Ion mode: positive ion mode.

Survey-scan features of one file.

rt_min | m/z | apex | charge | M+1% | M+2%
4.52 | 281.075 | 2.6e1 | - | - | -
4.52 | 125.971 | 2.3e1 | - | - | -
4.52 | 126.973 | 1.2e1 | - | - | -
4.54 | 128.957 | 1.7e1 | - | - | -
4.54 | 108.965 | 1.5e1 | - | - | -
4.54 | 118.966 | 8.1e0 | - | - | -
4.56 | 133.981 | 3.0e1 | - | - | -
4.57 | 182.973 | 2.2e1 | - | - | -
4.61 | 130.973 | 1.7e1 | - | - | -
4.61 | 119.959 | 9.1e0 | - | - | -
4.62 | 297.095 | 2.0e1 | - | - | -
4.66 | 219.108 | 3.2e1 | - | - | -
4.66 | 187.935 | 1.6e1 | - | - | -
4.66 | 1170.555 | 1.4e1 | - | - | -
4.68 | 154.971 | 3.1e1 | - | - | -
4.68 | 736.316 | 1.3e1 | - | - | -
4.69 | 364.031 | 3.1e1 | - | - | -
4.69 | 603.219 | 2.0e1 | - | - | -
4.71 | 119.963 | 1.1e1 | - | - | -
4.73 | 142.996 | 2.4e1 | - | - | -
4.74 | 130.068 | 2.5e1 | - | - | -
4.74 | 127.041 | 8.2e0 | - | - | -
4.76 | 135.974 | 1.9e1 | - | - | -
4.78 | 597.182 | 1.4e1 | - | - | -
4.78 | 108.519 | 8.1e0 | - | - | -
4.79 | 451.127 | 2.8e1 | - | - | -
4.79 | 179.076 | 2.0e1 | - | - | -
4.79 | 158.009 | 7.7e0 | - | - | -
4.81 | 610.218 | 1.5e1 | - | - | -
4.81 | 109.974 | 1.1e1 | - | - | -
4.83 | 453.245 | 2.9e1 | - | - | -
4.83 | 736.325 | 1.8e1 | - | - | -
4.83 | 114.975 | 1.3e1 | - | - | -
4.86 | 596.194 | 2.4e1 | - | - | -
4.88 | 223.070 | 2.1e1 | - | - | -
4.95 | 741.269 | 2.6e1 | - | - | -
4.95 | 729.215 | 1.5e1 | - | - | -
4.98 | 159.976 | 8.4e0 | - | - | -
5.02 | 325.120 | 2.3e1 | - | - | -
5.05 | 128.956 | 1.4e1 | - | - | -
5.07 | 142.995 | 2.3e1 | - | - | -
5.08 | 109.971 | 1.4e1 | - | - | -
5.12 | 313.913 | 1.2e1 | - | - | -
5.12 | 159.968 | 9.1e0 | - | - | -
5.13 | 137.061 | 1.3e1 | - | - | -
5.13 | 102.511 | 1.1e1 | - | - | -
5.15 | 135.977 | 2.0e1 | - | - | -
5.15 | 391.299 | 1.2e1 | - | - | -
5.15 | 112.959 | 1.2e1 | - | - | -
5.15 | 236.947 | 9.1e0 | - | - | -
5.19 | 182.966 | 2.4e1 | - | - | -
5.19 | 741.242 | 1.3e1 | - | - | -
5.20 | 178.997 | 1.7e1 | - | - | -
5.20 | 112.021 | 1.7e1 | - | - | -
5.20 | 114.975 | 1.5e1 | - | - | -
5.20 | 100.960 | 1.4e1 | - | - | -
5.25 | 101.064 | 2.0e1 | - | - | -
5.25 | 171.151 | 1.2e1 | - | - | -
5.25 | 304.861 | 8.1e0 | - | - | -
5.27 | 158.007 | 1.5e1 | - | - | -
5.27 | 433.130 | 1.2e1 | - | - | -
5.29 | 153.964 | 1.8e1 | - | - | -
5.29 | 304.994 | 1.3e1 | - | - | -
5.29 | 159.974 | 8.1e0 | - | - | -
5.29 | 153.137 | 8.1e0 | - | - | -
5.29 | 503.134 | 6.1e0 | - | - | -
5.30 | 475.124 | 2.9e1 | - | - | -
5.30 | 133.107 | 1.2e1 | - | - | -
5.30 | 116.973 | 1.1e1 | - | - | -
5.32 | 182.971 | 2.3e1 | - | - | -
5.32 | 231.056 | 1.7e1 | - | - | -
5.32 | 130.972 | 1.6e1 | - | - | -
5.32 | 156.973 | 1.2e1 | - | - | -
5.32 | 223.076 | 1.0e1 | - | - | -
5.32 | 537.137 | 7.1e0 | - | - | -
5.32 | 189.932 | 6.2e0 | - | - | -
5.34 | 185.931 | 1.6e1 | - | - | -
5.34 | 181.933 | 1.5e1 | - | - | -
5.34 | 171.151 | 1.2e1 | - | - | -
5.34 | 119.963 | 1.1e1 | - | - | -
5.34 | 176.975 | 9.1e0 | - | - | -
5.34 | 580.205 | 8.1e0 | - | - | -
5.37 | 128.959 | 1.4e1 | - | - | -
5.39 | 149.099 | 1.7e1 | - | - | -
5.44 | 158.009 | 1.2e1 | - | - | -
5.46 | 114.970 | 2.0e1 | - | - | -
5.46 | 475.126 | 1.8e1 | - | - | -
5.49 | 272.874 | 7.1e0 | - | - | -
5.51 | 137.138 | 1.2e1 | - | - | -
5.51 | 189.934 | 1.1e1 | - | - | -
5.51 | 498.280 | 6.0e0 | - | - | -
5.51 | 303.856 | 5.1e0 | - | - | -
5.51 | 265.906 | 5.1e0 | - | - | -
5.53 | 147.956 | 1.7e1 | - | - | -
5.53 | 112.964 | 1.2e1 | - | - | -
5.54 | 243.893 | 1.2e1 | - | - | -
5.54 | 103.966 | 1.0e1 | - | - | -
5.56 | 112.020 | 3.0e1 | - | - | -
5.56 | 100.959 | 1.4e1 | - | - | -
5.56 | 135.122 | 1.1e1 | - | - | -
5.56 | 408.997 | 6.1e0 | - | - | -
5.58 | 153.133 | 1.1e1 | - | - | -
5.59 | 128.956 | 1.3e1 | - | - | -
5.59 | 185.997 | 7.9e0 | - | - | -
5.61 | 298.098 | 1.1e1 | - | - | -
5.63 | 297.095 | 1.4e1 | - | - | -
5.63 | 223.999 | 1.1e1 | - | - | -
5.63 | 159.970 | 8.1e0 | - | - | -
5.65 | 117.936 | 1.3e1 | - | - | -
5.65 | 207.069 | 1.1e1 | - | - | -
5.66 | 112.963 | 1.0e1 | - | - | -
5.68 | 135.973 | 2.0e1 | - | - | -
5.68 | 236.946 | 1.5e1 | - | - | -
5.68 | 236.176 | 1.0e1 | - | - | -
5.68 | 109.106 | 7.1e0 | - | - | -
5.71 | 720.323 | 1.2e1 | - | - | -
5.71 | 313.913 | 1.0e1 | - | - | -
5.71 | 102.012 | 6.1e0 | - | - | -
5.73 | 130.970 | 1.3e1 | - | - | -
5.75 | 189.927 | 6.1e0 | - | - | -
5.76 | 144.969 | 1.3e1 | - | - | -
5.76 | 181.931 | 1.2e1 | - | - | -
5.78 | 114.962 | 1.8e1 | - | - | -
5.78 | 297.089 | 1.6e1 | - | - | -
5.80 | 135.977 | 1.9e1 | - | - | -
5.82 | 322.998 | 3.0e1 | - | - | -
5.82 | 510.133 | 2.8e1 | 1 | 51 | -
5.82 | 514.156 | 1.3e1 | - | - | -
5.83 | 171.153 | 2.0e1 | - | - | -
5.85 | 118.965 | 8.2e0 | - | - | -
5.87 | 512.146 | 1.4e1 | - | - | -
5.88 | 193.167 | 2.0e1 | - | - | -
5.88 | 126.969 | 1.4e1 | - | - | -
5.90 | 112.018 | 2.6e1 | - | - | -
5.90 | 178.997 | 2.4e1 | - | - | -
5.90 | 544.271 | 1.2e1 | - | - | -
5.90 | 185.924 | 1.1e1 | - | - | -
5.90 | 195.928 | 7.9e0 | - | - | -
5.92 | 119.963 | 2.1e1 | - | - | -
5.92 | 127.044 | 8.2e0 | - | - | -
5.93 | 125.969 | 3.0e1 | - | - | -
5.93 | 187.930 | 1.5e1 | - | - | -
5.99 | 102.511 | 1.5e1 | - | - | -
5.99 | 159.971 | 1.2e1 | - | - | -
6.00 | 547.087 | 2.2e1 | - | - | -
6.00 | 135.122 | 2.1e1 | - | - | -
6.00 | 476.137 | 1.0e1 | - | - | -
6.02 | 130.973 | 1.7e1 | - | - | -
6.02 | 185.933 | 1.7e1 | - | - | -
6.02 | 107.087 | 1.5e1 | - | - | -
6.02 | 112.957 | 1.3e1 | - | - | -
6.02 | 110.981 | 1.0e1 | - | - | -
6.04 | 304.994 | 1.2e1 | - | - | -
6.04 | 391.302 | 1.1e1 | - | - | -
6.04 | 677.314 | 1.0e1 | - | - | -
6.04 | 158.012 | 1.0e1 | - | - | -
6.04 | 442.789 | 8.1e0 | - | - | -
6.05 | 236.950 | 1.1e1 | - | - | -
6.07 | 108.966 | 2.3e1 | - | - | -
6.07 | 223.993 | 8.1e0 | - | - | -
6.10 | 135.974 | 2.2e1 | - | - | -
6.10 | 184.933 | 1.3e1 | - | - | -
6.10 | 209.161 | 1.2e1 | - | - | -
6.12 | 188.983 | 5.6e0 | - | - | -
6.14 | 103.968 | 6.1e0 | - | - | -
6.16 | 178.997 | 1.8e1 | - | - | -
6.16 | 662.270 | 9.1e0 | - | - | -
6.17 | 139.996 | 3.0e1 | - | - | -
6.17 | 142.995 | 2.3e1 | - | - | -
6.17 | 267.906 | 1.4e1 | - | - | -
6.17 | 661.270 | 1.3e1 | - | - | -
6.17 | 303.873 | 9.1e0 | - | - | -
6.17 | 146.961 | 9.1e0 | - | - | -
6.17 | 259.864 | 6.1e0 | - | - | -
6.17 | 261.898 | 4.1e0 | - | - | -
6.19 | 182.970 | 2.3e1 | - | - | -
6.19 | 663.284 | 1.2e1 | - | - | -
6.21 | 185.932 | 1.8e1 | - | - | -
6.21 | 135.977 | 1.7e1 | - | - | -
6.22 | 102.012 | 8.1e0 | - | - | -
6.22 | 100.363 | 3.6e0 | - | - | -
6.24 | 297.085 | 1.5e1 | - | - | -
6.24 | 303.880 | 8.1e0 | - | - | -
6.26 | 252.864 | 8.8e0 | - | - | -
6.26 | 291.898 | 5.2e0 | - | - | -
6.27 | 306.896 | 7.8e0 | - | - | -
6.29 | 112.021 | 2.5e1 | - | - | -
6.29 | 110.981 | 1.2e1 | - | - | -
6.29 | 188.982 | 7.1e0 | - | - | -
6.31 | 187.930 | 1.9e1 | - | - | -
6.31 | 301.868 | 7.5e0 | - | - | -
6.31 | 293.903 | 6.0e0 | - | - | -
6.31 | 442.773 | 4.1e0 | - | - | -
6.33 | 677.305 | 1.8e1 | - | - | -
6.33 | 108.518 | 1.0e1 | - | - | -
6.33 | 179.076 | 1.0e1 | - | - | -
6.33 | 100.092 | 4.1e0 | - | - | -
6.34 | 207.109 | 2.0e1 | - | - | -
6.34 | 100.962 | 1.5e1 | - | - | -
6.34 | 143.002 | 1.4e1 | - | - | -
